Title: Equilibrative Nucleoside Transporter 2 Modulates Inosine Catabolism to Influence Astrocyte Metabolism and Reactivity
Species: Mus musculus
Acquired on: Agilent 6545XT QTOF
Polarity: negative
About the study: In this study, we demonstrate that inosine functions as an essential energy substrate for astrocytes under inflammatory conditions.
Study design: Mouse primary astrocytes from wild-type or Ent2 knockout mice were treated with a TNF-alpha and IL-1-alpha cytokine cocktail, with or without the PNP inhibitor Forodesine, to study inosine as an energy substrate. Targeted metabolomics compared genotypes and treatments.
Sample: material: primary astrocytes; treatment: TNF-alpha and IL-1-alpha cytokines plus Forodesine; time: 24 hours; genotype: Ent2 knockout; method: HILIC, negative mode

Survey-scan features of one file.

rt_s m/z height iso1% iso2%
765 157.0 2.5e2 - -
770 69.0 3.5e2 - -
770 157.0 2.9e2 - -
777 69.0 3.4e2 - -
782 78.9 3.3e2 - -
785 283.3 3.0e2 - -
790 484.1 3.1e2 - -
798 69.0 3.1e2 - -
808 83.0 3.2e2 - -
812 157.0 2.9e2 - -
814 78.9 3.2e2 - -
815 136.9 3.1e2 - -
815 83.0 3.0e2 - -
816 80.9 3.2e2 - -
819 417.1 3.0e2 - -
822 113.0 3.1e2 - -
828 283.3 2.7e2 - -
830 80.9 2.8e2 - -
835 283.3 2.9e2 - -
837 136.9 2.4e2 - -
845 69.0 3.6e2 - -
847 83.0 2.6e2 - -
851 283.3 3.0e2 - -
860 69.0 3.2e2 - -
878 283.3 2.9e2 - -
899 283.3 3.1e2 - -
903 234.0 3.0e2 - -
906 121.0 3.0e2 - -
911 283.3 2.9e2 - -
914 173.0 2.8e2 - -
920 173.0 3.0e2 - -
926 234.0 2.7e2 - -
932 69.0 3.6e2 - -
934 173.0 3.2e2 - -
943 113.0 3.3e2 - -
944 117.0 2.5e2 - -
947 234.0 2.6e2 - -
956 283.3 2.8e2 - -
